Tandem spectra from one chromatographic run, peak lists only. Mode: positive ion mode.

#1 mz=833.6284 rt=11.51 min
|Mass|I(rel)|
|:---|:---|
|162.054|51|
|225.907|43|
|233.129|37|
|243.050|37|
|267.161|44|
|299.067|42|
|309.284|100|
|310.275|38|
|311.298|44|
|342.171|49|
|397.140|40|
|481.277|42|
|511.043|38|
|548.094|45|
|564.442|38|
|615.951|44|
|689.016|43|
|695.254|40|
|792.951|38|
|815.014|38|
|831.619|43|

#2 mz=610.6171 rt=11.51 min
|Mass|I(rel)|
|:---|:---|
|158.966|7|
|164.914|8|
|175.035|7|
|210.159|6|
|215.043|7|
|240.091|7|
|269.970|8|
|273.084|6|
|281.296|24|
|282.005|6|
|282.279|76|
|283.292|13|
|284.276|11|
|299.310|16|
|300.315|9|
|304.989|6|
|309.321|12|
|310.311|100|
|311.319|20|
|318.975|8|
|319.118|6|
|327.335|48|
|328.340|9|
|334.050|6|
|408.975|7|
|475.003|6|
|565.573|11|
|566.577|10|

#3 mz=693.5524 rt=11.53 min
|Mass|I(rel)|
|:---|:---|
|283.253|1|
|284.262|1|
|693.544|100|

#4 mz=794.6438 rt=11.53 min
|Mass|I(rel)|
|:---|:---|
|107.096|5|
|125.092|5|
|217.987|5|
|224.887|5|
|239.095|10|
|239.125|6|
|240.118|5|
|261.038|5|
|272.910|5|
|274.919|5|
|302.056|5|
|316.172|5|
|347.157|5|
|426.126|7|
|523.857|5|
|587.507|5|
|627.345|6|
|724.969|5|
|790.482|18|
|790.599|100|
|790.684|60|
|791.474|14|
|791.609|100|
|791.684|38|
|792.525|12|
|792.580|22|
|792.627|30|
|792.796|6|

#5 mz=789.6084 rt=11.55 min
|Mass|I(rel)|
|:---|:---|
|130.147|21|
|146.013|14|
|176.057|31|
|225.062|15|
|239.109|21|
|251.995|15|
|283.249|23|
|307.274|16|
|309.283|39|
|310.256|22|
|310.292|29|
|311.265|100|
|311.317|28|
|312.308|22|
|354.294|14|
|379.149|15|
|401.230|17|
|414.956|15|
|419.967|17|
|434.947|19|
|455.998|16|
|583.304|15|
|597.194|15|
|618.530|16|
|722.646|22|
|744.254|16|
|746.509|15|
|787.164|15|

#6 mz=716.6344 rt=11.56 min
|Mass|I(rel)|
|:---|:---|
|160.969|16|
|170.019|20|
|176.076|16|
|181.045|14|
|230.998|13|
|233.162|15|
|241.964|13|
|242.034|20|
|255.237|41|
|259.137|18|
|268.804|18|
|283.250|100|
|284.284|24|
|285.243|14|
|288.962|14|
|309.262|29|
|309.289|54|
|310.273|18|
|319.091|16|
|429.289|16|
|457.280|14|
|473.999|17|
|492.929|15|
|548.348|13|
|580.961|16|
|582.293|15|

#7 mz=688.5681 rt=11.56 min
|Mass|I(rel)|
|:---|:---|
|182.100|5|
|189.047|4|
|255.228|7|
|255.251|6|
|281.107|4|
|283.238|100|
|283.270|85|
|284.246|24|
|284.286|17|
|285.251|7|
|311.256|11|
|311.310|6|

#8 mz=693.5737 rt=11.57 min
|Mass|I(rel)|
|:---|:---|
|283.266|100|

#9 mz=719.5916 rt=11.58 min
|Mass|I(rel)|
|:---|:---|
|191.178|1|
|226.960|1|
|251.131|1|
|283.269|2|
|283.309|1|
|284.269|1|
|287.880|1|
|408.232|1|
|719.588|100|

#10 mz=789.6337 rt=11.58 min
|Mass|I(rel)|
|:---|:---|
|120.967|2|
|131.072|2|
|156.988|2|
|158.963|2|
|160.041|2|
|167.058|6|
|176.147|2|
|184.101|2|
|212.052|2|
|215.134|2|
|217.040|2|
|217.076|2|
|220.142|3|
|221.089|2|
|239.106|3|
|241.107|2|
|251.120|3|
|283.308|2|
|296.109|2|
|311.293|2|
|311.312|2|
|312.240|3|
|383.274|2|
|392.411|2|
|471.292|2|
|720.070|2|
|722.507|2|
|789.633|100|

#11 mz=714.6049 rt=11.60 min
|Mass|I(rel)|
|:---|:---|
|119.093|6|
|156.953|4|
|176.068|6|
|190.975|5|
|266.158|5|
|281.252|8|
|283.271|95|
|284.272|10|
|309.285|100|
|310.289|16|
|313.309|5|
|369.060|4|
|435.222|4|
|437.208|5|
|673.032|5|
|711.622|5|

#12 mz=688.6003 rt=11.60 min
|Mass|I(rel)|
|:---|:---|
|101.063|10|
|162.056|5|
|188.041|6|
|193.088|4|
|225.042|6|
|229.166|4|
|255.073|6|
|255.241|6|
|259.140|4|
|283.270|100|
|284.246|4|
|284.275|15|
|293.174|4|
|295.162|5|
|300.146|7|
|333.204|5|
|401.167|5|
|417.151|4|
|539.941|5|
|643.538|5|
|648.416|4|
|668.472|5|
|685.446|12|
|686.443|12|
|686.601|5|

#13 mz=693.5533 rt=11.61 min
|Mass|I(rel)|
|:---|:---|
|158.967|93|
|162.060|88|
|201.043|86|
|267.130|83|
|283.265|100|
|284.276|86|
|285.296|93|
|335.108|89|
|374.003|96|
|672.981|79|
|691.421|79|
|691.492|82|

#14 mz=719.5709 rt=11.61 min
|Mass|I(rel)|
|:---|:---|
|283.271|100|
|309.296|38|

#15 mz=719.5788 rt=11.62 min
|Mass|I(rel)|
|:---|:---|
|719.583|100|

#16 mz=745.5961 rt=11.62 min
|Mass|I(rel)|
|:---|:---|
|155.962|1|
|172.987|1|
|232.002|1|
|257.135|1|
|281.256|1|
|283.271|2|
|303.897|1|
|309.286|2|
|310.282|1|
|311.298|6|
|312.302|3|
|314.173|1|
|331.036|1|
|355.002|1|
|364.302|1|
|367.022|1|
|423.344|1|
|427.941|1|
|433.115|1|
|495.339|1|
|601.344|1|
|661.128|1|
|674.964|1|
|700.124|1|
|745.602|100|

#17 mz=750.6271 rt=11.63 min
|Mass|I(rel)|
|:---|:---|
|161.021|3|
|191.988|2|
|223.138|2|
|240.095|2|
|255.110|4|
|259.113|3|
|283.275|5|
|292.246|3|
|311.298|5|
|312.295|3|
|328.222|2|
|372.893|3|
|386.214|2|
|477.301|2|
|512.218|3|
|604.540|3|
|711.379|3|
|713.041|3|
|746.596|23|
|746.712|6|
|747.513|3|
|747.603|21|
|747.698|4|
|748.552|6|
|748.611|11|
|748.660|3|
|748.698|5|
|750.630|100|

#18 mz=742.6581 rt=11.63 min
|Mass|I(rel)|
|:---|:---|
|149.160|12|
|161.124|9|
|173.006|12|
|222.945|8|
|252.974|8|
|256.161|8|
|283.257|22|
|283.310|13|
|290.922|10|
|309.272|100|
|309.319|85|
|310.271|17|
|311.252|19|
|311.293|63|
|312.249|9|
|323.021|8|
|335.262|8|
|373.346|10|
|415.167|9|
|433.021|9|
|467.016|12|
|494.190|8|
|536.018|10|
|543.323|10|
|579.592|8|

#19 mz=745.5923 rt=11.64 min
|Mass|I(rel)|
|:---|:---|
|139.102|1|
|142.943|1|
|283.257|1|
|293.047|1|
|309.231|1|
|309.268|1|
|311.251|1|
|311.294|8|
|312.303|3|
|334.223|1|
|372.114|1|
|372.234|1|
|442.960|1|
|451.250|1|
|463.098|1|
|463.336|1|
|519.167|1|
|536.929|1|
|611.488|1|
|677.250|1|
|745.590|100|

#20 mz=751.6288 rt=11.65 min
|Mass|I(rel)|
|:---|:---|
|749.625|100|
|751.635|22|

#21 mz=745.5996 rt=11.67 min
|Mass|I(rel)|
|:---|:---|
|283.277|8|
|309.281|5|
|311.303|100|
|312.309|25|

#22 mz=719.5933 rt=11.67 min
|Mass|I(rel)|
|:---|:---|
|156.080|74|
|158.972|60|
|172.979|60|
|194.992|99|
|213.001|67|
|216.951|73|
|256.247|69|
|310.284|83|
|316.115|64|
|329.168|58|
|338.055|57|
|338.931|80|
|351.196|56|
|360.017|74|
|425.346|76|
|481.231|54|
|505.354|56|
|513.396|63|
|540.306|63|
|551.389|67|
|585.485|57|
|586.029|64|
|601.375|58|
|602.350|58|
|677.979|81|
|703.528|75|
|717.529|64|
|717.600|100|

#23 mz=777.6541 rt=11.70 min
|Mass|I(rel)|
|:---|:---|
|149.120|37|
|159.010|26|
|167.062|27|
|177.095|70|
|192.962|48|
|206.056|39|
|215.060|44|
|232.137|36|
|282.948|28|
|283.260|100|
|311.276|81|
|311.302|51|
|311.354|64|
|312.316|52|
|329.097|43|
|340.284|42|
|375.249|30|
|376.291|28|
|495.356|31|
|502.146|29|
|560.141|27|
|644.037|27|
|670.023|32|
|711.415|34|
|773.599|40|
|775.540|27|
|775.626|45|
|775.662|39|

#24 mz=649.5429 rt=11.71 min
|Mass|I(rel)|
|:---|:---|
|133.973|1|
|144.993|1|
|145.018|1|
|163.008|1|
|172.032|1|
|176.066|1|
|177.113|1|
|195.947|1|
|255.254|1|
|256.219|1|
|279.971|1|
|283.249|1|
|283.268|1|
|301.058|1|
|318.959|1|
|325.240|1|
|343.136|1|
|380.976|1|
|393.282|1|
|393.316|1|
|417.287|1|
|445.015|1|
|445.212|1|
|551.003|1|
|579.027|1|
|621.413|1|
|635.455|1|
|649.549|100|

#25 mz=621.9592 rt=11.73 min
|Mass|I(rel)|
|:---|:---|
|133.083|25|
|180.978|20|
|186.969|17|
|189.089|18|
|189.957|20|
|191.029|19|
|200.979|20|
|203.964|28|
|247.925|18|
|292.013|17|
|331.949|27|
|332.032|19|
|333.960|23|
|353.016|27|
|393.961|25|
|413.965|24|
|415.975|35|
|456.072|25|
|459.409|19|
|475.991|27|
|477.996|100|
|478.988|33|
|540.029|37|
|540.088|25|
|541.017|23|
|558.020|39|
|558.077|39|
|558.130|17|

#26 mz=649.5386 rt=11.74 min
|Mass|I(rel)|
|:---|:---|
|111.137|1|
|135.006|1|
|227.201|1|
|283.233|1|
|283.261|1|
|314.032|1|
|343.189|1|
|398.020|1|
|609.026|1|
|646.401|1|
|649.548|100|

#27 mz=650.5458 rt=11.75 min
|Mass|I(rel)|
|:---|:---|
|162.088|2|
|250.147|1|
|263.123|1|
|275.163|2|
|283.251|1|
|387.094|1|
|421.169|1|
|546.982|1|
|647.530|1|
|648.439|1|
|650.543|100|

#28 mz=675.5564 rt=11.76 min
|Mass|I(rel)|
|:---|:---|
|120.981|70|
|184.985|85|
|205.110|64|
|239.999|59|
|253.163|73|
|310.272|100|
|310.333|73|
|311.337|70|
|315.197|70|
|327.198|63|
|338.958|64|
|451.057|93|
|452.986|99|
|471.977|85|
|474.231|63|
|531.293|67|
|535.371|70|
|573.384|63|
|606.414|82|
|613.046|69|
|629.539|67|
|673.399|62|
|673.626|70|

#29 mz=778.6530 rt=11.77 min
|Mass|I(rel)|
|:---|:---|
|148.003|6|
|190.954|6|
|200.972|8|
|204.896|6|
|221.094|6|
|232.115|9|
|239.126|9|
|274.998|7|
|291.186|6|
|305.165|7|
|309.285|6|
|311.268|10|
|312.303|6|
|331.938|6|
|410.150|6|
|414.244|7|
|449.164|7|
|498.183|8|
|563.036|6|
|572.807|13|
|679.467|9|
|706.560|8|
|737.102|6|
|775.032|6|
|775.596|11|
|776.640|11|
|776.690|15|
|778.653|100|

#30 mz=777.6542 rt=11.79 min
|Mass|I(rel)|
|:---|:---|
|215.141|2|
|261.143|2|
|283.253|2|
|287.118|1|
|310.283|2|
|311.294|7|
|312.300|5|
|319.104|1|
|329.165|1|
|343.102|1|
|347.941|1|
|436.287|2|
|442.221|2|
|493.406|2|
|504.958|1|
|705.629|1|
|706.612|2|
|775.647|8|
|777.658|100|

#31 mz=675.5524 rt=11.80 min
|Mass|I(rel)|
|:---|:---|
|132.987|4|
|143.999|2|
|207.100|3|
|243.968|2|
|249.108|3|
|285.938|3|
|295.068|3|
|305.205|3|
|310.282|3|
|329.237|3|
|335.077|2|
|335.166|3|
|338.045|2|
|391.254|3|
|419.006|4|
|675.550|100|

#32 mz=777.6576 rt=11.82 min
|Mass|I(rel)|
|:---|:---|
|97.069|2|
|133.981|2|
|158.183|2|
|176.069|4|
|207.129|2|
|284.260|1|
|285.038|2|
|310.278|2|
|311.290|6|
|311.321|2|
|312.292|2|
|312.318|2|
|313.289|2|
|327.264|2|
|388.166|2|
|398.325|2|
|422.247|1|
|497.332|2|
|519.294|2|
|545.354|2|
|583.398|2|
|667.290|2|
|706.627|2|
|708.740|1|
|736.983|2|
|772.592|2|
|775.632|7|
|777.648|100|

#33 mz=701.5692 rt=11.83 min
|Mass|I(rel)|
|:---|:---|
|157.125|3|
|167.056|2|
|177.126|2|
|220.949|2|
|226.951|3|
|227.955|2|
|241.093|3|
|273.995|3|
|281.241|3|
|298.984|3|
|307.273|2|
|309.271|2|
|312.296|2|
|343.167|3|
|363.131|2|
|398.170|2|
|419.137|2|
|429.229|3|
|429.315|3|
|517.026|2|
|537.472|3|
|568.972|3|
|624.820|2|
|631.531|2|
|683.586|2|
|694.056|2|
|701.573|100|

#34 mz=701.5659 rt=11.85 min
|Mass|I(rel)|
|:---|:---|
|189.043|5|
|216.936|4|
|226.946|4|
|259.173|5|
|277.986|5|
|283.002|6|
|284.263|5|
|309.280|5|
|311.301|5|
|315.151|4|
|336.228|4|
|343.146|7|
|374.973|4|
|379.153|4|
|381.236|4|
|404.974|4|
|432.117|4|
|562.991|5|
|564.989|4|
|567.465|5|
|593.198|5|
|619.013|4|
|671.418|4|
|699.431|4|
|701.574|100|

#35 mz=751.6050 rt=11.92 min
|Mass|I(rel)|
|:---|:---|
|158.961|3|
|162.132|3|
|167.053|5|
|171.116|3|
|239.090|6|
|241.087|4|
|243.954|2|
|249.142|3|
|269.249|3|
|269.947|3|
|283.250|3|
|286.989|2|
|299.112|2|
|305.993|2|
|308.071|3|
|311.284|3|
|323.221|2|
|352.204|2|
|387.234|2|
|432.377|3|
|436.973|3|
|467.376|2|
|501.173|3|
|600.223|2|
|607.015|2|
|705.516|8|
|749.623|47|
|751.604|100|

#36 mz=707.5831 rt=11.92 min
|Mass|I(rel)|
|:---|:---|
|191.059|8|
|243.936|7|
|277.140|6|
|329.155|6|
|347.083|6|
|393.226|8|
|429.382|8|
|437.188|8|
|485.116|6|
|495.261|24|
|496.264|9|
|501.249|6|
|551.339|10|
|552.327|15|
|559.422|6|
|566.934|7|
|572.996|6|
|666.996|7|
|674.483|7|
|704.482|7|
|704.590|13|
|705.173|9|
|705.625|11|
|707.580|100|

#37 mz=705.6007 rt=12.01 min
|Mass|I(rel)|
|:---|:---|
|109.098|2|
|255.221|5|
|269.240|3|
|273.105|3|
|283.260|7|
|297.289|3|
|298.288|3|
|311.293|8|
|312.290|3|
|359.230|3|
|375.204|3|
|393.292|3|
|439.210|4|
|461.298|4|
|495.248|3|
|497.016|2|
|551.327|3|
|608.386|4|
|679.392|2|
|701.575|3|
|703.508|5|
|703.600|7|
|705.596|100|

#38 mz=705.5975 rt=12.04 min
|Mass|I(rel)|
|:---|:---|
|170.993|2|
|172.049|2|
|204.068|2|
|216.913|1|
|241.163|1|
|269.251|2|
|270.979|1|
|272.019|2|
|273.135|1|
|283.239|2|
|283.262|2|
|284.266|3|
|285.262|1|
|311.288|2|
|312.296|3|
|315.152|1|
|321.008|2|
|355.063|1|
|428.266|2|
|435.055|2|
|468.921|2|
|495.252|1|
|634.447|2|
|658.406|1|
|688.995|2|
|702.568|1|
|703.576|2|
|705.599|100|

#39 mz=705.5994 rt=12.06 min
|Mass|I(rel)|
|:---|:---|
|115.965|1|
|133.093|1|
|176.062|1|
|231.125|1|
|241.113|1|
|249.051|1|
|283.265|7|
|285.272|1|
|297.276|1|
|311.296|7|
|312.301|2|
|323.144|1|
|368.973|1|
|420.263|1|
|479.353|1|
|496.266|1|
|513.208|1|
|551.324|1|
|570.998|1|
|572.412|1|
|607.381|1|
|624.013|1|
|644.999|1|
|702.494|1|
|702.581|1|
|703.504|1|
|703.617|1|
|705.600|100|

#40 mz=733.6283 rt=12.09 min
|Mass|I(rel)|
|:---|:---|
|172.978|5|
|175.134|5|
|176.065|6|
|177.071|5|
|191.105|5|
|216.936|5|
|226.950|5|
|244.982|6|
|249.041|4|
|256.055|4|
|267.159|5|
|311.294|8|
|331.008|5|
|347.154|5|
|352.048|4|
|366.911|5|
|382.089|5|
|389.160|5|
|397.226|5|
|445.084|6|
|481.188|4|
|588.977|5|
|662.605|6|
|685.596|5|
|685.973|5|
|730.603|6|
|731.612|5|
|733.633|100|

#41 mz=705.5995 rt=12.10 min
|Mass|I(rel)|
|:---|:---|
|283.263|3|
|284.267|1|
|311.295|2|
|312.297|1|
|551.321|1|
|705.599|100|

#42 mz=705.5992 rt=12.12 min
|Mass|I(rel)|
|:---|:---|
|283.262|2|
|311.295|1|
|312.297|1|
|705.598|100|

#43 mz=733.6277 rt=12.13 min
|Mass|I(rel)|
|:---|:---|
|174.025|3|
|176.062|3|
|186.029|2|
|210.041|3|
|226.948|4|
|235.164|4|
|238.955|3|
|244.023|3|
|283.265|4|
|295.255|2|
|311.309|9|
|317.122|2|
|350.978|4|
|351.137|3|
|394.004|2|
|418.921|2|
|485.989|2|
|643.136|3|
|662.593|5|
|663.281|3|
|731.611|2|
|733.631|100|

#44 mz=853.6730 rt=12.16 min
|Mass|I(rel)|
|:---|:---|
|132.986|1|
|177.162|1|
|209.078|1|
|283.263|5|
|284.268|4|
|293.211|1|
|296.979|1|
|301.015|1|
|304.980|1|
|311.295|2|
|312.297|3|
|323.171|1|
|326.259|1|
|331.142|1|
|341.842|1|
|385.232|1|
|420.145|1|
|420.230|1|
|451.063|1|
|455.223|1|
|457.171|1|
|469.008|1|
|535.236|1|
|545.215|1|
|607.013|1|
|706.711|1|
|851.700|2|
|853.672|100|

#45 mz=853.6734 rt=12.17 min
|Mass|I(rel)|
|:---|:---|
|123.116|1|
|164.922|1|
|215.996|1|
|226.949|1|
|230.000|1|
|255.227|1|
|257.081|1|
|276.930|1|
|280.276|1|
|283.263|4|
|284.264|3|
|285.272|1|
|306.826|1|
|311.290|3|
|312.298|4|
|313.308|1|
|349.937|1|
|351.003|1|
|357.209|1|
|370.994|1|
|434.974|1|
|451.230|1|
|508.863|1|
|660.999|1|
|796.936|1|
|849.679|1|
|851.525|1|
|853.669|100|

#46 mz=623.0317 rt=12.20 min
|Mass|I(rel)|
|:---|:---|
|269.938|6|
|287.946|7|
|288.933|7|
|289.943|12|
|291.936|6|
|309.953|7|
|331.958|20|
|333.948|9|
|349.959|6|
|351.963|20|
|352.944|9|
|353.961|7|
|393.973|34|
|413.978|21|
|415.969|13|
|433.991|6|
|455.990|28|
|457.980|16|
|475.994|24|
|477.987|66|
|478.979|8|
|494.007|6|
|495.992|6|
|540.008|94|
|541.003|16|
|558.019|43|
|559.030|10|
|623.032|100|

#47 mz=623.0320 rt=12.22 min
|Mass|I(rel)|
|:---|:---|
|247.940|5|
|269.936|8|
|274.930|5|
|287.947|7|
|289.945|5|
|291.937|7|
|309.954|4|
|329.960|4|
|331.952|11|
|333.950|6|
|351.964|8|
|352.944|4|
|353.943|5|
|393.971|20|
|413.977|14|
|415.972|21|
|416.965|6|
|455.986|25|
|456.988|7|
|457.983|5|
|475.988|18|
|476.996|4|
|477.992|39|
|478.989|7|
|540.007|100|
|541.006|12|
|558.019|22|
|623.032|99|

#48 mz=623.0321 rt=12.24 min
|Mass|I(rel)|
|:---|:---|
|216.924|6|
|226.954|7|
|245.939|9|
|248.982|5|
|289.941|10|
|290.006|5|
|290.926|4|
|291.946|6|
|309.952|8|
|331.950|13|
|349.968|7|
|351.963|8|
|353.955|5|
|391.986|5|
|393.973|21|
|413.979|12|
|415.973|15|
|455.993|13|
|457.006|4|
|457.984|6|
|475.996|26|
|477.987|41|
|478.997|6|
|540.008|100|
|541.011|8|
|558.015|27|
|559.015|5|
|623.033|88|

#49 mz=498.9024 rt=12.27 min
|Mass|I(rel)|
|:---|:---|
|95.082|6|
|125.096|9|
|128.879|7|
|158.964|100|
|162.938|6|
|182.897|6|
|185.042|7|
|188.111|7|
|204.019|7|
|213.086|7|
|218.920|8|
|226.953|53|
|229.014|6|
|252.874|12|
|268.061|8|
|309.085|7|
|341.918|6|
|387.810|6|
|439.842|7|
|441.209|7|
|482.826|6|

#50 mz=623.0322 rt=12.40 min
|Mass|I(rel)|
|:---|:---|
|245.936|4|
|269.937|7|
|287.949|5|
|289.940|7|
|291.938|6|
|292.922|4|
|309.952|6|
|331.954|13|
|333.947|4|
|349.962|5|
|351.960|12|
|391.976|5|
|393.970|24|
|395.966|5|
|413.974|14|
|415.975|16|
|455.989|26|
|457.985|7|
|475.992|20|
|477.989|36|
|478.986|6|
|540.006|100|
|541.007|12|
|558.018|39|
|559.018|5|
|623.033|96|

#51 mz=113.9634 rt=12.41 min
|Mass|I(rel)|
|:---|:---|
|99.945|56|
|102.949|52|
|103.946|74|
|107.056|100|
|108.065|91|
|109.072|81|

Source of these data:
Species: Actinomycetes
Data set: T ISH SEVEN STRAIN MODELLING
